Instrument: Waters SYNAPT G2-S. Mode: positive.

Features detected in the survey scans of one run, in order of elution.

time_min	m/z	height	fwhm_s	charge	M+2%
16.91	374.259	3.3e2	1	-	-
16.91	379.270	2.6e2	3	-	-
16.91	111.092	3.1e2	3	-	-
16.91	374.756	2.9e2	4	-	-
16.91	295.222	4.3e2	3	-	-
16.91	161.060	2.9e2	1	-	-
16.91	129.103	2.6e2	2	-	-
16.92	369.286	2.7e2	2	-	-
16.93	473.321	4.7e2	4	-	-
16.93	474.322	3.2e2	2	-	-
16.93	545.334	2.9e2	3	-	-
16.93	531.323	2.7e2	3	-	-
16.93	214.955	2.7e2	3	-	-
16.93	374.939	2.3e2	1	-	-
16.93	414.955	2.3e2	2	-	-
16.94	450.818	2.5e2	2	-	-
16.94	407.227	3.7e2	1	-	-
16.94	433.258	2.7e2	2	-	-
16.94	382.292	3.7e2	4	-	-
16.94	296.194	3.0e2	2	-	-
16.95	317.198	4.1e2	3	-	-
16.95	588.385	3.9e2	1	1	-
16.95	633.387	2.4e2	2	-	-
16.96	588.378	4.2e2	4	1	-
16.96	481.321	2.5e2	1	-	-
16.96	170.130	2.5e2	6	-	-
16.96	332.729	3.5e2	2	-	-
16.96	277.039	3.1e2	5	-	-
16.96	225.678	2.4e2	1	-	-
16.97	451.348	4.0e2	2	-	-
16.97	388.756	2.6e2	1	-	-
16.97	294.692	4.5e2	2	-	-
16.97	474.325	2.4e2	2	-	-
16.98	240.988	4.6e2	2	-	-
16.98	374.758	3.5e2	3	-	-
16.98	531.322	2.7e2	4	-	-
16.98	379.269	2.7e2	3	-	-
16.98	490.409	2.7e2	5	-	-
16.99	428.781	2.4e2	2	-	-
16.99	500.285	3.8e2	2	-	-
16.99	588.383	3.7e2	2	-	-
16.99	479.267	2.6e2	3	-	-
16.99	495.351	2.5e2	6	-	-
16.99	319.084	2.3e2	2	-	-
16.99	545.344	2.3e2	1	-	-
17.00	388.753	2.5e2	1	2	-
17.00	564.349	3.9e2	1	-	-
17.00	564.337	2.9e2	2	-	-
17.00	562.318	2.3e2	4	-	-
17.01	433.257	3.4e2	5	-	-
17.02	563.355	3.2e2	3	-	-
17.02	410.289	2.4e2	3	-	-
17.02	379.276	3.6e2	3	-	-
17.02	474.325	2.7e2	1	-	-
17.03	317.203	2.7e2	2	-	-
17.05	396.264	3.7e2	5	-	-
17.05	414.955	2.8e2	3	-	-
17.06	500.280	4.0e2	4	-	-
17.06	564.332	3.2e2	2	-	-
17.06	434.244	2.8e2	3	-	-
17.08	588.377	3.6e2	9	-	-
17.08	332.727	2.8e2	6	-	-
17.08	481.322	2.4e2	4	-	-
17.08	157.976	2.3e2	5	-	-
17.08	388.755	2.9e2	8	-	-
17.09	295.221	3.6e2	2	-	-
17.09	335.343	2.5e2	6	-	-
17.10	588.382	4.3e2	2	-	-
17.10	474.320	2.6e2	1	-	-
17.10	531.322	2.5e2	2	-	-
17.11	407.219	2.9e2	3	1	-
17.11	544.307	2.6e2	3	-	-
17.11	374.758	3.0e2	4	-	-
17.11	374.937	2.7e2	1	-	-
17.11	551.387	2.4e2	6	-	-
17.12	450.820	3.3e2	3	-	-
17.13	433.257	3.4e2	4	1	-
17.13	373.251	2.5e2	2	-	-
17.13	82.999	2.4e2	3	-	-
17.13	279.091	2.3e2	3	-	-
17.13	410.286	2.9e2	2	-	-
17.14	473.826	4.2e2	4	-	-
17.15	332.332	3.6e2	7	-	-
17.15	317.200	4.3e2	3	-	-
17.15	309.328	3.0e2	3	-	-
17.15	317.703	3.0e2	5	-	-
17.15	564.336	2.4e2	1	1	-
17.16	410.291	3.4e2	4	-	-
17.16	414.958	2.7e2	3	-	-
17.16	588.383	4.0e2	2	-	-
17.16	499.297	3.6e2	2	-	-
17.16	786.219	2.4e2	1	-	-
17.17	407.223	4.0e2	3	-	-
17.17	373.257	3.6e2	2	-	-
17.17	332.728	3.7e2	3	-	-
17.17	451.322	2.3e2	4	-	-
17.18	396.263	3.7e2	1	-	-
17.18	414.953	3.7e2	2	-	-
17.18	170.130	2.9e2	2	-	-
17.18	687.649	2.8e2	1	-	-
17.18	221.031	2.5e2	3	-	-
17.18	332.330	3.5e2	5	-	-
17.18	374.761	2.4e2	2	-	-
17.18	466.317	2.8e2	3	-	-
17.19	379.271	2.8e2	5	-	-
17.19	295.195	2.6e2	6	-	-
17.19	463.249	4.5e2	5	-	-
17.19	450.819	3.7e2	4	-	-
17.19	545.338	2.5e2	2	-	-
17.19	519.320	2.3e2	2	-	-
17.20	266.224	2.9e2	6	-	-
17.20	490.411	2.8e2	1	-	-
17.20	183.195	2.7e2	3	-	-
17.20	550.343	2.4e2	2	-	-
17.20	687.148	3.2e2	4	1	-
17.21	679.332	3.1e2	2	-	-
17.21	474.328	2.3e2	3	-	-
17.22	451.325	3.2e2	1	-	-
17.22	317.199	4.2e2	6	-	-
17.22	679.320	2.6e2	1	1	-
17.22	294.694	4.5e2	6	2	-
17.22	279.097	2.8e2	4	-	-
17.22	268.301	2.3e2	13	-	-
17.23	588.381	3.5e2	10	1	35
17.23	388.258	3.4e2	6	-	-
17.23	258.281	3.7e2	2	-	-
17.23	451.348	3.0e2	7	-	-
17.23	633.383	2.6e2	2	-	-
17.24	443.299	3.1e2	8	-	-
17.25	410.287	2.8e2	3	-	-
17.25	481.323	2.4e2	10	2	-
17.28	434.248	4.1e2	4	-	-
17.28	433.256	3.3e2	4	-	-
17.28	450.822	3.2e2	4	-	-
17.28	564.331	2.9e2	3	-	-
17.29	277.038	3.8e2	4	-	-
17.30	550.341	3.1e2	1	-	-
17.31	474.322	2.5e2	5	-	-
17.31	443.305	2.4e2	1	-	-
17.32	258.280	3.2e2	1	-	-
17.32	490.408	2.9e2	2	-	-
17.32	317.197	3.3e2	2	-	-
17.32	129.103	2.4e2	3	-	-
17.33	434.244	4.1e2	4	-	-
17.33	451.324	2.5e2	2	-	-
17.33	410.294	3.4e2	2	2	-
17.33	294.690	2.4e2	1	-	-
17.33	396.268	3.2e2	2	-	-
17.34	262.983	2.4e2	3	-	-
17.34	279.096	3.6e2	2	-	-
17.34	564.334	3.5e2	3	1	-
17.34	257.969	2.8e2	5	-	-
17.34	434.235	2.8e2	2	-	-
17.35	310.190	2.3e2	1	-	-
17.35	550.334	4.2e2	6	1	-
17.35	332.730	2.9e2	3	-	-
17.35	303.737	3.4e2	1	-	-
17.35	319.086	2.8e2	1	-	-
17.36	450.819	3.8e2	4	1	-
17.36	396.265	2.8e2	1	-	-
17.36	170.129	2.3e2	5	-	-
17.36	317.200	3.8e2	2	-	-
17.36	451.348	2.7e2	3	-	-
17.37	410.290	4.6e2	2	-	-
17.37	279.093	2.8e2	2	-	-
17.37	588.372	2.7e2	1	-	-
17.37	544.303	2.7e2	1	-	-
17.37	551.325	2.7e2	2	-	-
17.37	268.302	2.5e2	4	-	-
17.37	97.992	2.4e2	2	-	-
17.37	564.355	3.2e2	2	-	-
17.38	463.248	4.7e2	3	1	-
17.38	309.328	3.5e2	2	-	-
17.39	161.061	3.3e2	1	-	-
17.39	262.983	2.6e2	10	-	-
17.40	285.333	4.0e2	2	-	-
17.40	478.268	4.4e2	3	-	-
17.40	550.329	3.5e2	2	-	-
17.40	474.325	2.8e2	4	-	-
17.41	279.094	4.0e2	2	-	-
17.41	388.756	3.2e2	3	-	-
17.41	425.075	2.3e2	2	-	-
17.41	209.012	2.4e2	2	-	-
17.42	407.219	3.4e2	4	-	-
17.42	147.012	2.3e2	3	-	-
17.43	433.258	3.2e2	3	-	-
17.43	466.321	2.4e2	3	-	-
17.43	550.316	3.5e2	3	-	-
17.44	294.220	4.7e2	3	-	-
17.44	396.264	2.3e2	3	-	-
17.44	161.061	2.7e2	9	-	-
17.45	332.729	3.6e2	6	-	-
17.45	500.274	3.2e2	1	-	-
17.45	420.972	2.6e2	4	-	-
17.45	499.296	3.0e2	5	-	-
17.46	490.412	3.4e2	1	-	-
17.46	473.824	3.7e2	4	-	-
17.46	277.038	3.5e2	7	-	-
17.46	351.192	3.5e2	1	-	-
17.48	500.282	2.8e2	3	-	-
